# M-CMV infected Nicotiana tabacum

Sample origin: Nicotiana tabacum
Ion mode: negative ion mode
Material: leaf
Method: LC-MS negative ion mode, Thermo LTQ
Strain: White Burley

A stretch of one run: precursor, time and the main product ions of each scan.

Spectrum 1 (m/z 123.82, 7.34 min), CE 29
61.70	100
79.61	72
104.88	8
123.81	30

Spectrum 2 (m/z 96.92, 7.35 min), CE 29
52.66	3
96.67	100

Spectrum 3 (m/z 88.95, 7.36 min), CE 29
58.94	1
70.94	1
88.77	100

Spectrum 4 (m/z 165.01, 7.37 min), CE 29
73.84	23
100.87	18
101.90	88
102.92	17
120.84	29
132.87	23
135.87	18
136.86	100
146.91	26
148.89	49

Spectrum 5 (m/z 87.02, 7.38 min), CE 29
85.95	11
86.70	100

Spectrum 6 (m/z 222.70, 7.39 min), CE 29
178.65	100
182.88	4
199.89	7
209.11	10
209.75	10
222.88	24

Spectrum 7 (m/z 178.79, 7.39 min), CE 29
118.83	4
133.99	7
134.79	100
142.92	6
160.83	23

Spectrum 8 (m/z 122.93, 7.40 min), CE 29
59.79	6
61.77	4
77.77	4
79.79	9
94.81	4
102.92	1
103.68	13
104.92	7
108.04	2
122.79	100

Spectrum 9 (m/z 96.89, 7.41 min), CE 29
52.72	3
96.72	100

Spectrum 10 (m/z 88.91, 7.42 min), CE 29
88.01	13
88.85	100

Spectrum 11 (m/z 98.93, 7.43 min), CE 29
54.64	7
98.83	100

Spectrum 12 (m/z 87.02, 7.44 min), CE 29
85.66	6
86.63	100

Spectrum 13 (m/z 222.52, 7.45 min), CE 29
163.95	5
164.96	4
178.67	100
199.85	11
204.88	17
207.10	5
208.91	19
222.82	9

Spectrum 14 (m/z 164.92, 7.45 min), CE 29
73.70	25
74.75	27
101.87	90
102.93	33
120.95	35
135.89	44
136.83	100
146.95	25
148.93	66
165.06	45

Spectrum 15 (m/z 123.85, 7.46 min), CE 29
61.69	100
79.63	75
104.91	5
123.87	34

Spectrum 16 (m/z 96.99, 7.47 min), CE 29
52.66	4
96.73	100

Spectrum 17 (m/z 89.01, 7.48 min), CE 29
70.93	1
85.88	1
88.79	100

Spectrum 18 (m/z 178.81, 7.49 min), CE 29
134.81	100
142.90	6
160.89	15

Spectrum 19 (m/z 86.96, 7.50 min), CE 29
85.88	9
86.78	100
